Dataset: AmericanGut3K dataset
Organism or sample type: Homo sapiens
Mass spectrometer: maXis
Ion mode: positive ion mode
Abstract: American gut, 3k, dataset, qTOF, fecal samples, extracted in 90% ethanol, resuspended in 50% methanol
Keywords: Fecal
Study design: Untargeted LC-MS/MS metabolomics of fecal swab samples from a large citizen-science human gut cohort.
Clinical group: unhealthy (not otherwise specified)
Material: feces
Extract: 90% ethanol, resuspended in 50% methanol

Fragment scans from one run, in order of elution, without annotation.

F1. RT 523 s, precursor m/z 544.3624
544.3604 100
227.2018 40
228.2025 32
541.3709 14
133.0844 10
99.0776 8
422.3403 6
541.8815 6
117.0947 5
408.3048 5
262.1923 5
312.2799 5
468.3188 5
542.4230 5
172.1717 5
253.9597 5
542.8491 5
89.0614 5
81.0348 4
219.1765 4
291.2157 4
227.1246 4
301.2888 4
319.1909 4
255.1497 4
361.3365 4
227.1685 4
541.4396 4

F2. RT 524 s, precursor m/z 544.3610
544.3571 100
227.2027 57
117.0925 13
186.1296 10
389.9306 9
201.1264 8
280.2012 8
367.7607 8
257.2785 8
309.1786 8
101.0600 7
88.0469 7
229.1391 7
409.2308 7
255.2161 6
284.2615 6
345.1926 6
541.3241 6
299.2573 6
311.2792 6
391.1792 6
199.1695 6
99.0792 5
171.1350 5
541.4101 5
358.2278 5
298.0783 4

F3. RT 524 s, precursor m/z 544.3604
544.3620 100
227.2035 29
128.0622 10
171.1449 9
233.1790 9
541.3735 8
541.8821 8
159.1189 8
243.2202 8
228.2108 7
259.1761 7
89.0586 7
516.2122 7
177.1200 6
311.3003 6
283.2632 6
284.2710 6
234.1721 6
312.3014 6
443.6810 6
81.0306 5
175.1306 5
309.2578 5
273.1803 5
540.3433 5
135.1197 5
146.1139 5
184.1791 4

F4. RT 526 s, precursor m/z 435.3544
98.9848 100
433.2929 15
116.9950 12
227.2021 5
267.1698 5
229.0026 4
433.3316 4
197.0114 4
140.1552 4
198.9895 4
169.1499 4
179.0070 3
269.1047 3
212.9724 3

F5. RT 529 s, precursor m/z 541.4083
541.4092 100
282.2783 20
539.3941 17
175.1364 9
283.2846 9
493.4529 8
463.3754 8
203.1252 8
538.5273 7
186.0904 6
281.0549 6
88.0462 5
117.0905 5
299.3068 5
87.0446 5
239.1627 5
538.2610 5
281.3004 4
523.4194 4
538.3829 4
263.2329 4
539.2789 4
534.2615 4
285.1889 3

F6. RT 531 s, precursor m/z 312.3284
312.3265 100
270.2750 8
136.1173 6
159.0660 5
310.3006 4
279.3164 4

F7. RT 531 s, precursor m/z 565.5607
310.3129 100
282.2797 86
563.3315 26
299.3135 23
311.3110 22
562.3211 20
458.3036 19
117.0930 19
283.2828 18
300.3105 18
327.3301 16
399.4030 15
562.7518 14
244.1637 13
98.9838 13
309.3371 13
283.2170 12
549.3891 12
328.3409 11
85.1025 10
561.9653 10
375.0165 10
204.1519 9
246.7393 9
458.8089 9
329.2503 9
496.3008 9
147.1191 8

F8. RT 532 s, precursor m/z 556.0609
553.4080 100
554.4191 40
117.0935 23
244.1747 21
81.0321 17
553.3343 17
302.2151 17
233.1723 16
164.2023 15
124.0880 12
240.8241 12
251.1854 12
215.1615 11
126.1401 10
331.2165 10
554.2885 10
509.4048 10
295.2340 9
391.3927 9
425.3134 9
451.4202 9
554.3455 9
137.1356 9
382.3272 9
515.3203 9
553.5400 9
190.9030 8
219.2141 8

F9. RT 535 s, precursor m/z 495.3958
98.9844 100
435.3569 22
116.9943 13
267.1822 9
457.3418 8
327.8615 8
493.5716 7
421.2297 7
493.2193 6
227.1973 6
436.3604 6
228.1785 5
113.1341 5
308.2047 5
95.0847 5
163.1452 5
133.0981 4
268.1788 4
256.2469 4
87.0404 4
97.1003 4
134.0922 4
269.1775 4
458.3522 4
436.3291 3
475.4181 3
216.9730 3
475.3872 3

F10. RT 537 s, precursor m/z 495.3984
98.9855 100
267.1674 21
435.3591 19
268.1762 10
493.5388 9
475.4145 8
436.3594 7
163.1170 6
87.0421 6
477.2771 6
99.0802 5
221.1410 5
98.9529 5
115.0738 5
119.0863 5
283.2608 5
356.3409 5
457.3607 5
437.2167 5
116.9954 4
453.2698 4
457.3278 4
255.2362 4
266.2013 4
373.3675 4
478.4642 3
439.8443 3

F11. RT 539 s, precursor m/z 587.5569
587.5536 100
233.1781 12
366.2746 10
585.4753 10
584.7113 9
291.7273 9
311.2960 9
584.8624 9
353.3383 8
585.4031 8
175.1396 7
349.3470 7
531.2496 7
553.9606 7
269.9344 6
584.4651 6
586.0392 6
125.9725 6
531.2186 6
101.0635 6
159.0948 6
197.1184 6
117.0929 6
199.1348 6
304.2105 6
115.0770 5
584.4037 5
130.0955 5

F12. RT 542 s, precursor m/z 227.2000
227.1977 100
95.0891 9
116.9515 8
125.0961 7
175.1557 7
191.1753 6

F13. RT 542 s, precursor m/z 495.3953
98.9854 100
267.1731 38
435.3586 27
268.1750 13
85.0999 13
457.3383 10
284.8198 10
255.2283 9
436.3564 8
116.9921 7
493.4007 7
87.0416 7
437.1814 7
465.3986 7
493.0424 7
99.0145 6
133.0860 6
113.1359 6
493.5269 6
89.0487 5
479.3849 5
98.9375 5
179.1458 5
481.3757 4
381.8000 4
476.4036 4
454.0749 4
467.1180 4

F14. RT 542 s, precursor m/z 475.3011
98.9852 100
435.3600 17
267.1780 10
419.2368 9
475.2969 9
116.9929 8
473.3083 7
251.0539 6
436.3600 6
363.1761 6
473.3396 6
472.3192 5
285.1929 5
364.1782 4
252.0520 3
307.1100 3
227.2025 3

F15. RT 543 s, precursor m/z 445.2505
443.3312 100
443.3038 55
183.1777 45
179.0865 38
235.1705 36
231.2142 34
166.1674 33
110.1032 29
111.1211 29
193.0845 29
341.1983 26
429.0833 25
228.0219 24
253.2581 22
427.3652 22
388.3647 21
400.2356 21
321.2195 19
440.8796 19
355.2001 18
399.2316 18

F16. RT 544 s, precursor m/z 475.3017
98.9845 100
435.3618 21
267.1729 14
473.3129 12
307.1155 8
475.3004 7
251.0531 6
419.2281 6
436.3560 5
264.1376 5
250.2737 4
117.0928 4
116.9898 3
297.2121 3

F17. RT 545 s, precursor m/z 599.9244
227.2021 100
255.2315 90
599.9295 79
117.0902 63
87.0443 25
283.2606 23
101.0553 20
256.2357 19
596.4235 19
200.1381 19
543.3251 19
337.2298 18
517.8486 18
99.0846 17
597.3710 17
377.2467 16
591.9009 16
145.0890 16
596.6022 16
597.4497 16
157.1234 15
302.2164 15
210.9965 14
267.0797 14
291.8275 14
421.8515 14
107.0872 13
247.8223 13

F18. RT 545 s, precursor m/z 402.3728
402.3777 100
400.2376 18
150.0901 13
311.3198 13
400.2697 9
267.1967 9
323.2623 7
365.1736 7
159.0835 6
151.0954 6

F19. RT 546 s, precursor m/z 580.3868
580.3873 100
255.2331 32
227.2014 25
380.2593 21
310.3163 16
228.2041 15
578.4252 15
87.0454 14
215.1387 12
117.0913 12
259.8460 11
282.2911 11
324.2869 11
265.1772 10
518.3442 10
419.3979 10
577.4075 9
286.2779 9
312.3226 9
315.2899 9
503.3370 9
577.4501 8
372.2482 8
561.4949 8
577.9268 8
578.3766 8
578.5087 8
327.2199 7

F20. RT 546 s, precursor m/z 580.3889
580.3857 100
255.2346 48
227.2039 24
117.0931 22
324.2905 15
175.1343 9
282.2812 8
273.1872 8
578.4039 8
283.2669 7
291.2260 7
215.1424 6
81.0309 6
535.5073 6
563.3855 6
256.2421 6
228.1939 5
310.3132 5
564.7643 5
577.9979 5
564.5359 5
344.2698 5
296.2578 4
339.3236 4
438.7913 4
487.3430 4
101.0600 4
183.1753 4

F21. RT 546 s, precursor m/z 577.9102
186.1254 100
227.2035 87
117.0900 76
233.1708 55
575.3695 47
575.4180 45
255.2313 44
108.0883 43
175.1375 39
244.1725 34
282.2825 32
310.3112 31
429.2896 30
280.2589 25
83.0811 24
215.1484 24
309.3087 23
311.2942 23
146.1194 21
234.1808 21
327.3420 20
166.1284 20
312.1877 20
120.0917 18
308.2983 18
81.0705 18
179.1487 18
273.2107 18

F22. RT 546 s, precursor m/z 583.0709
580.3874 100
580.8925 72
227.1957 34
282.2795 21
101.0601 18
244.1684 17
581.3916 16
580.4658 15
117.0897 13
571.8627 12
349.3703 12
255.2359 11
581.1101 11
204.1585 11
280.2692 10
311.2974 9
300.3031 9
285.2021 9
324.3031 9
544.6101 9
563.5474 9
580.6339 9
539.5994 8
166.1268 8
250.1438 8
580.1934 8
228.2038 7
580.5443 7

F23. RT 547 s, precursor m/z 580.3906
580.3889 100
227.1979 16
255.2299 15
186.1262 12
87.0465 9
578.4131 8
175.1322 7
117.0897 6
273.1913 5
233.1731 5
563.5443 5
565.5218 5
101.0611 5
341.3303 5
298.8920 4
277.2173 4
260.1811 4
577.4136 4
283.2903 4
282.2906 4
324.2961 4
401.4215 3
577.3912 3
204.0483 3
221.1324 3
578.8211 3
215.1494 3

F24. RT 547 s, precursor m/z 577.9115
255.2381 100
117.0925 82
227.2014 57
575.4177 49
175.1383 38
233.1755 35
282.2861 29
256.2554 25
367.2174 25
108.0853 23
228.2090 23
215.1477 22
313.1987 22
317.8942 21
324.2908 20
257.2378 19
81.0314 18
262.1991 18
301.7060 17
323.3084 16
195.7994 15
263.1897 15
161.1222 15
243.0822 15
331.2493 15
376.2641 15
413.2419 15
311.7146 14

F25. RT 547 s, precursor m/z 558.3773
124.0870 100
87.0445 70
515.3106 30
255.2330 29
556.3734 28
123.1189 21
109.1023 20
438.9711 17
125.0970 16
215.1468 16
84.0466 15
205.1050 15
501.3942 15
504.3391 15
538.3956 15
88.0481 14
157.1211 14
272.2384 13
279.1892 13
387.3345 13
227.2036 13
221.1420 12
403.2492 12
283.2637 12
203.1287 12
447.2743 12
429.2918 11
165.0674 11

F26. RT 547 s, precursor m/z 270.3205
251.1978 100
208.7641 51
109.1064 35
229.1103 30
139.1034 23

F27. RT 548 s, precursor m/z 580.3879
580.3850 100
227.2010 19
186.1309 19
255.2320 17
117.0903 15
215.1409 9
577.3820 9
577.5204 8
331.2456 8
254.1441 7
231.2152 7
91.0253 7
207.1308 7
309.3323 7
338.2476 7
401.4217 7
389.2748 7
175.1340 6
233.1679 6
296.2296 6
280.2677 6
562.5197 6
255.1604 6
133.0875 6
283.2645 6
99.0777 6
577.9117 6
85.1033 6

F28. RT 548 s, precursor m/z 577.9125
117.0924 100
233.1762 58
575.3762 34
244.1638 32
227.2010 32
81.0331 28
215.1489 24
311.3072 21
575.4094 20
255.2338 19
273.1902 18
108.0943 17
176.1317 17
186.1253 17
228.2056 16
504.3412 15
389.2617 15
576.4114 15
447.2900 14
301.2053 14
89.0629 13
175.1349 13
291.2087 13
299.7347 12
290.0701 12
108.0791 12
216.1459 12
298.2431 11

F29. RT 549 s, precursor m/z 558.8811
124.0869 100
558.8765 64
117.0951 36
556.3739 31
227.2025 28
557.3630 21
370.2397 18
255.2337 16
101.0613 15
125.0955 15
98.9842 14
532.3911 14
515.3434 14
87.0338 14
392.2161 13
413.2583 13
498.9680 13
280.1980 12
407.2715 12
84.0892 12
141.1639 12
267.1768 12
125.0825 11
355.0819 11
228.2062 11
335.1562 11
518.3201 10
539.4834 10

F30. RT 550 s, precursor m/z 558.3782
558.3759 100
124.0877 72
87.0449 36
556.3769 28
145.0873 17
227.1950 14
203.1331 13
169.1625 11
81.0739 11
317.2468 11
555.4304 11
283.2699 11
333.8404 11
367.3621 11
427.3010 11
101.0684 10
261.1664 10
130.0900 10
203.1034 10
163.1510 9
319.2765 9
255.2227 9
125.0903 9
153.1696 9
185.1795 9
253.2508 9
271.2712 9
541.4539 8

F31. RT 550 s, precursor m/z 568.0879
310.3129 100
282.2795 99
565.5674 91
566.5682 37
327.3387 29
299.3066 22
311.3145 19
283.2824 18
309.3264 14
117.0907 11
281.2967 11
300.3087 8
175.1325 7
312.3223 6
233.1735 5
328.3417 4
227.2007 3

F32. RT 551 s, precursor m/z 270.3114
270.3151 100
85.1019 5
267.8723 4
153.1274 3
121.1024 2
189.0752 2
213.1257 2

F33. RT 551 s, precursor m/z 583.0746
117.0894 100
580.8769 78
581.3915 70
581.4443 52
581.5283 48
580.3854 47
233.1739 45
81.0280 39
313.2052 39
310.3090 34
579.5546 34
157.1066 34
580.2595 32
216.1207 27
349.3478 27
580.5378 27
175.1313 26
178.9715 25
97.0997 23
399.2268 23
176.1340 23
208.9095 23
342.3226 23
409.3675 23
101.0579 21
283.2065 21
421.4117 21
379.3926 20

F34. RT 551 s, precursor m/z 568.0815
282.2794 100
310.3114 89
565.5675 69
566.5688 33
283.2858 28
311.3146 28
299.3051 19
281.2958 17
327.3372 17
309.3271 16
175.1332 15
117.0917 9
328.3352 5
565.5125 3

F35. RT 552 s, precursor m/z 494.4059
98.9853 100
267.1714 15
435.3581 12
116.9914 4
203.1263 4
269.1794 4
436.3673 3
440.5078 3
435.2635 3

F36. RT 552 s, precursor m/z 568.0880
310.3120 100
282.2807 84
565.5677 78
566.5709 45
309.3282 21
311.3145 20
327.3368 18
299.3076 17
283.2818 17
281.2944 13
175.1350 9
300.3121 6
117.0916 5
87.0497 5
312.3196 4
233.1782 3

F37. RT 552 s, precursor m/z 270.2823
270.2796 100
214.1547 18
85.1032 15
98.1041 13
189.1146 10

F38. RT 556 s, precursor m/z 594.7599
264.2710 100
186.1261 39
310.3110 37
175.1351 36
117.0898 33
87.0452 32
576.5651 29
311.3042 23
577.5707 22
415.8132 20
233.1740 19
236.2403 18
282.2855 18
227.2031 17
558.5669 16
355.0710 14
227.1035 12
343.7455 12
177.1092 11
265.2715 10
291.2354 10
298.8690 10
403.1478 10
99.0801 9
158.1538 9
223.2469 9
295.0450 9
244.1769 9

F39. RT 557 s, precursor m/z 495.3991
98.9850 100
267.1720 32
435.3598 22
493.2198 13
87.0447 10
492.8613 9
124.0443 8
381.1829 8
268.1798 7
232.1633 7
492.5146 7
493.2548 7
340.3157 6
176.1358 6
457.3513 6
310.3203 5
436.3730 5
492.3684 5
157.1229 5
269.1832 5
284.8180 5
113.1308 5
493.5340 5
205.1204 4
240.2710 4
309.1479 4
97.1033 4
208.8856 4

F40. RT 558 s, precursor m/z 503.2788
503.2815 100
457.2778 30
501.3894 27
311.2969 21
165.0925 14
366.3773 9
416.2346 9
121.1050 8
387.2944 7
501.3258 7
308.8209 7
177.0992 6
399.2289 6
484.3296 5

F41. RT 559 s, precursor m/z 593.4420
264.2702 100
117.0910 29
175.1349 29
81.0309 26
576.5712 26
310.3132 24
265.2725 18
99.0802 17
233.1767 17
101.0970 15
186.1255 14
215.1497 14
292.3095 14
195.1513 13
177.1478 12
311.3030 12
291.2205 11
545.3805 11
271.7025 10
591.3550 9
178.1096 9
240.8386 9
157.1276 9
314.1915 9
577.5749 9
99.0456 8
204.1572 8
312.2910 8

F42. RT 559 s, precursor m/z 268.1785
98.9841 100
179.1861 91
125.1342 78

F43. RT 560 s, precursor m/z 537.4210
537.4169 100
282.2797 51
283.2852 19
281.2987 8
299.3078 8
479.3283 6
254.2536 6
535.2960 5
281.1103 5
369.2198 5
117.0920 5
268.9917 5
198.9003 5
233.0090 5
100.0756 4
228.2030 4
107.0268 4
312.2623 4
493.3388 4
531.8412 4
135.1196 4
300.3345 4
492.4863 4
89.0625 4
475.2489 4
87.0426 3
300.3070 3
532.2257 3

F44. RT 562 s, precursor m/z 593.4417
117.0910 100
175.1345 78
264.2713 42
310.3076 29
576.5713 26
227.2027 20
215.1498 19
233.1791 18
311.3011 18
158.1263 17
578.5891 16
115.0773 15
204.1567 15
137.1041 11
81.0329 11
244.1809 11
577.5840 11
590.3559 10
265.2626 9
283.2686 8
590.3929 8
96.0442 8
302.2340 8
309.3309 8
176.1355 8
157.1176 8
504.0860 8
590.0708 8

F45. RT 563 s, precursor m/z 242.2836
242.2857 100
195.1763 2
121.0748 2

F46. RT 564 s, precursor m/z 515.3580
515.3566 100
512.5215 16
98.9846 14
513.5133 12
247.0151 11
470.3256 10
227.2056 9
128.1539 9
497.3167 8
219.1805 8
513.3332 8
223.1513 7
512.4839 7
303.2206 7
245.1041 6
256.2695 6
267.1697 5
349.1143 5
495.3035 5
147.1210 5
243.2459 5
513.4707 4

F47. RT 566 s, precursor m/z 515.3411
129.0737 100
190.9060 98
276.1194 86
469.3256 86
495.4970 83
513.5025 83
291.2185 79
441.4507 79
513.4282 69
389.7497 67
162.0529 64
474.3603 64
512.4965 60
405.1791 57
176.9666 55
467.3625 55
211.1149 52
288.2389 52
455.3331 52
502.4545 50
193.0518 43
513.3450 40

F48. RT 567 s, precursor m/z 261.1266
261.1298 100
178.0509 9
81.0691 6
215.9421 5

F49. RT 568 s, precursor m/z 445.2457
445.2419 100
443.3005 21
443.3389 20
399.2362 14
359.0253 8
394.7154 8
442.4015 8
156.0233 7
151.0961 6
341.1949 6
95.0845 6
403.3705 6
318.2247 5
401.2341 5
285.1310 5
161.1362 4
400.2331 4
261.9726 4

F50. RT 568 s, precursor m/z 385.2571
338.3353 100
385.2555 48
283.1687 36
210.1429 29
193.1361 28
383.2727 26
109.0624 25
111.1191 23
383.3218 22
171.1182 21
223.2091 20
381.9709 20
133.0853 19
161.0915 19
166.0651 17
366.2267 17
341.1747 15
383.3655 15
303.2906 14
95.0887 13

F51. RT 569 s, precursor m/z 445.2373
445.2391 100
443.2968 42
443.3356 28
296.1943 14
399.2392 12
136.1179 10
411.0114 9
443.3765 9
167.0548 8
429.0943 8
200.0528 8
245.0810 8
442.3189 8
200.1368 7
372.3412 7
143.0868 7
397.1841 6
437.9055 5
